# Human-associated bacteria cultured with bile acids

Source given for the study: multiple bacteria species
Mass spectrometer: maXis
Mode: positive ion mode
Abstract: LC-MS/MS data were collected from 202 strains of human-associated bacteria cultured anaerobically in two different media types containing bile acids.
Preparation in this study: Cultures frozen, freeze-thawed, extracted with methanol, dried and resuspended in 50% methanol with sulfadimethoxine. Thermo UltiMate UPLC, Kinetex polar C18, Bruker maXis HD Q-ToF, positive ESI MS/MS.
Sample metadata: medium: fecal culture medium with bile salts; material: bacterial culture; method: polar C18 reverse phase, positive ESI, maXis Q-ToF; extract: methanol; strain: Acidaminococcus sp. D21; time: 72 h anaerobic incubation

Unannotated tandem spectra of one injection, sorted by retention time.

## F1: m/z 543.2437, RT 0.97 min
86.059 [92] 101.071 [92] 127.086 [181] 129.104 [128] 141.067 [91] 155.081 [222] 169.098 [122] 171.079 [301] 173.092 [141] 187.107 [999] 244.128 [319] 245.130 [223] 246.133 [121] 311.178 [112] 357.177 [913] 358.181 [376] 359.188 [113] 543.238 [118]

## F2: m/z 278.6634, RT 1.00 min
86.096 [969] 100.021 [686] 101.070 [813] 102.055 [679] 134.089 [544] 143.118 [790] 160.077 [529] 175.121 [999] 184.110 [626] 186.073 [634] 198.020 [544] 215.110 [529] 216.036 [634] 232.026 [507] 234.083 [552] 234.122 [671] 255.142 [984] 267.192 [537]

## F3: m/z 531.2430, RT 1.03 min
97.030 [93] 110.073 [86] 115.040 [191] 133.061 [90] 155.083 [109] 182.119 [126] 187.071 [124] 187.108 [356] 200.129 [519] 201.130 [98] 218.140 [235] 219.142 [84] 228.123 [377] 244.128 [206] 246.134 [999] 247.138 [297] 252.117 [157] 531.237 [86]

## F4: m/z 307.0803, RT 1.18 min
84.081 [45] 86.059 [50] 97.029 [134] 114.038 [44] 129.102 [78] 130.087 [45] 132.044 [48] 135.032 [156] 136.061 [689] 137.057 [42] 148.056 [50] 152.057 [999] 153.040 [44] 153.061 [87] 166.098 [42] 258.856 [43] 260.119 [52] 301.803 [42]

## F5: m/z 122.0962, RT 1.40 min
77.038 [485] 78.984 [129] 79.054 [707] 80.945 [38] 84.044 [26] 90.947 [33] 91.055 [52] 95.047 [119] 98.945 [31] 99.947 [108] 103.054 [535] 104.060 [70] 105.044 [131] 105.070 [999] 106.072 [177] 106.954 [50] 108.017 [34] 109.945 [21]

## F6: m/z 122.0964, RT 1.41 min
77.039 [630] 78.045 [70] 79.053 [330] 80.053 [65] 80.992 [38] 81.033 [45] 91.052 [44] 95.049 [143] 96.995 [49] 97.076 [43] 99.948 [88] 100.940 [43] 103.054 [680] 105.046 [204] 105.069 [999] 106.073 [202] 118.066 [42] 120.080 [45]

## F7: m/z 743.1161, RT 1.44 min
105.070 [273] 122.098 [270] 151.054 [62] 192.080 [84] 333.054 [71] 335.062 [64] 382.046 [71] 403.064 [74] 408.141 [71] 470.101 [66] 528.667 [73] 542.192 [92] 557.152 [63] 607.632 [83] 622.027 [999] 622.999 [66] 623.034 [73] 664.055 [66]

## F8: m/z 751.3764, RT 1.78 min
109.028 [103] 129.106 [116] 141.111 [103] 147.110 [167] 168.052 [90] 244.167 [103] 283.107 [184] 288.058 [94] 290.121 [90] 300.159 [109] 341.185 [139] 352.163 [122] 380.159 [203] 386.105 [92] 420.184 [100] 469.278 [107] 508.214 [154] 751.368 [999]

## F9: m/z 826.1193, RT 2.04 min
146.062 [28] 188.071 [321] 189.075 [36] 205.097 [95] 206.099 [21] 622.028 [999] 623.034 [141]

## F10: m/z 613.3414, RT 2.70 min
84.043 [105] 120.079 [227] 169.098 [70] 205.095 [58] 217.132 [145] 219.150 [247] 227.106 [137] 229.152 [117] 243.131 [54] 247.144 [72] 248.150 [71] 266.134 [56] 326.168 [66] 462.239 [66] 497.232 [56] 525.288 [62] 601.799 [61] 613.342 [999]

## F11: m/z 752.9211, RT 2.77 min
86.095 [212] 169.098 [176] 215.140 [902] 226.118 [339] 227.102 [249] 331.155 [221] 340.157 [348] 344.180 [999] 453.245 [580] 540.279 [173] 588.299 [288] 620.337 [203] 625.374 [184] 635.348 [261] 638.359 [282] 653.359 [543] 654.371 [196] 657.324 [200]

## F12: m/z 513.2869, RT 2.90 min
86.095 [62] 101.072 [61] 120.079 [127] 126.055 [62] 167.116 [80] 171.149 [326] 195.115 [58] 199.143 [52] 217.133 [215] 245.115 [999] 246.117 [158] 342.183 [282] 358.213 [77] 427.273 [144] 455.267 [215] 456.264 [100] 472.290 [112] 486.264 [69]

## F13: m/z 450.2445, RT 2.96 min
105.029 [94] 119.073 [115] 120.081 [164] 125.075 [126] 144.119 [107] 146.096 [103] 186.125 [92] 195.148 [184] 207.088 [92] 228.019 [111] 307.054 [90] 326.793 [96] 337.148 [90] 347.118 [100] 376.149 [102] 392.714 [96] 445.725 [122] 450.241 [999]

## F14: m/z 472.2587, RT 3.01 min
86.095 [148] 113.060 [116] 113.108 [105] 115.089 [89] 120.080 [162] 177.108 [162] 185.163 [92] 226.115 [103] 245.066 [108] 305.914 [103] 315.126 [98] 320.043 [85] 354.119 [92] 371.127 [117] 433.218 [92] 447.177 [100] 447.717 [98] 472.256 [999]

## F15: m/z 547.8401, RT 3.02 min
86.096 [551] 231.172 [394] 254.161 [108] 287.128 [77] 309.110 [102] 327.695 [120] 327.725 [91] 328.190 [167] 334.152 [97] 362.217 [179] 376.215 [999] 376.719 [271] 377.219 [90] 410.245 [82] 418.775 [90] 419.265 [151] 432.755 [96] 534.618 [85]

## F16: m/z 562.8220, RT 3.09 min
84.044 [196] 171.149 [744] 199.108 [348] 199.145 [385] 227.105 [716] 229.119 [224] 306.148 [163] 326.170 [231] 344.178 [999] 345.182 [292] 358.215 [220] 375.243 [172] 454.217 [255] 455.265 [237] 456.264 [165] 472.288 [324] 473.297 [229] 555.327 [178]

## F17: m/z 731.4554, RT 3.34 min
86.096 [310] 169.133 [999] 170.137 [215] 197.126 [976] 211.147 [338] 215.146 [218] 226.118 [295] 231.170 [799] 310.213 [223] 324.230 [207] 367.234 [423] 461.783 [218] 510.801 [448] 511.302 [223] 559.332 [223] 615.868 [584] 679.863 [223] 731.449 [681]

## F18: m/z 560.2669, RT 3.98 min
237.073 [32] 290.071 [36] 305.137 [30] 338.246 [31] 344.079 [32] 345.965 [27] 399.056 [29] 421.123 [28] 446.217 [42] 454.826 [43] 481.719 [35] 486.934 [45] 506.234 [45] 508.758 [27] 541.242 [25] 557.243 [89] 558.235 [201] 560.262 [999]

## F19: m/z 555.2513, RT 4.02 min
170.984 [75] 201.040 [77] 216.874 [78] 246.933 [77] 371.153 [80] 390.207 [93] 429.229 [85] 442.801 [83] 493.752 [87] 514.848 [107] 518.231 [228] 520.093 [80] 520.219 [118] 536.231 [441] 536.537 [97] 537.243 [161] 552.406 [130] 555.248 [999]

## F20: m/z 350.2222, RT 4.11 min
101.096 [774] 114.963 [660] 120.986 [612] 197.961 [644] 199.145 [725] 216.922 [548] 241.086 [709] 251.097 [758] 253.084 [709] 259.115 [580] 269.102 [596] 270.135 [548] 294.790 [870] 303.010 [500] 303.123 [660] 305.875 [660] 307.915 [532] 323.084 [999]

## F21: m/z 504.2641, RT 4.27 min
131.052 [30] 136.932 [27] 210.016 [27] 276.182 [38] 277.024 [23] 292.949 [24] 293.902 [23] 335.149 [33] 366.661 [37] 402.202 [24] 407.674 [31] 440.252 [27] 445.998 [38] 458.250 [38] 468.247 [45] 486.253 [77] 487.261 [97] 504.264 [999]

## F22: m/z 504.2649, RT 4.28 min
144.925 [47] 230.050 [46] 233.141 [44] 282.140 [52] 288.839 [54] 311.968 [46] 317.137 [66] 329.664 [47] 345.420 [54] 392.136 [45] 423.737 [61] 434.066 [45] 460.284 [85] 465.060 [54] 486.251 [154] 487.245 [153] 488.246 [76] 504.262 [999]

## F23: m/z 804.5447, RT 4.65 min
132.098 [105] 145.080 [125] 221.131 [135] 293.976 [139] 379.829 [116] 427.085 [121] 483.970 [102] 518.225 [107] 573.871 [107] 580.291 [151] 587.949 [107] 588.753 [109] 669.689 [100] 705.987 [130] 730.693 [105] 745.855 [132] 765.560 [109] 804.541 [999]

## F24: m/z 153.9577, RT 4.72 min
78.994 [482] 79.054 [643] 82.029 [482] 84.960 [562] 93.020 [505] 112.041 [551] 112.097 [608] 118.921 [448] 120.973 [482] 124.038 [344] 125.103 [608] 127.087 [999] 139.963 [367] 145.147 [873]

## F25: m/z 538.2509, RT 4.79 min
118.994 [42] 184.074 [129] 185.083 [42] 230.950 [37] 249.106 [29] 306.011 [32] 351.807 [33] 415.110 [32] 442.761 [37] 469.565 [36] 476.020 [41] 502.229 [202] 503.233 [46] 520.246 [188] 521.232 [43] 522.254 [69] 529.264 [29] 538.252 [999]

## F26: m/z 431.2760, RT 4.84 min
82.945 [59] 188.071 [59] 209.070 [79] 219.145 [71] 245.021 [112] 247.144 [60] 254.923 [64] 256.822 [78] 271.027 [62] 278.850 [95] 297.776 [67] 297.991 [79] 304.060 [81] 321.829 [79] 334.093 [91] 349.032 [88] 352.831 [60] 431.273 [999]

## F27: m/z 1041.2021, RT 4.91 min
355.263 [348] 356.265 [130] 373.274 [631] 374.278 [171] 623.407 [217] 623.914 [145] 632.413 [999] 632.913 [681] 633.414 [304] 633.915 [131] 634.409 [55] 799.578 [66] 817.581 [234] 818.586 [127] 837.054 [74] 855.529 [616] 856.533 [336] 857.540 [87]

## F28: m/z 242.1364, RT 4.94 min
81.068 [108] 107.083 [155] 143.061 [120] 154.073 [152] 159.120 [148] 169.073 [143] 170.081 [380] 177.082 [139] 180.077 [129] 183.091 [163] 196.092 [140] 197.102 [210] 203.102 [113] 206.116 [570] 215.120 [401] 224.125 [999] 233.132 [350] 242.136 [149]

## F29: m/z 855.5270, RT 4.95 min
86.098 [57] 355.274 [64] 356.269 [68] 414.301 [105] 431.287 [111] 432.301 [79] 445.257 [92] 447.022 [64] 447.245 [404] 448.252 [135] 465.252 [206] 466.249 [62] 643.888 [52] 647.141 [64] 651.386 [196] 653.378 [54] 708.346 [66] 855.526 [999]

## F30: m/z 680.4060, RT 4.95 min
313.213 [75] 355.262 [999] 356.267 [192] 357.279 [65] 373.274 [445] 374.274 [163] 410.764 [59] 419.775 [62] 428.267 [108] 437.274 [58] 448.262 [57] 465.248 [137] 545.215 [86] 623.405 [123] 624.405 [66] 632.409 [63] 632.908 [142] 651.377 [102]
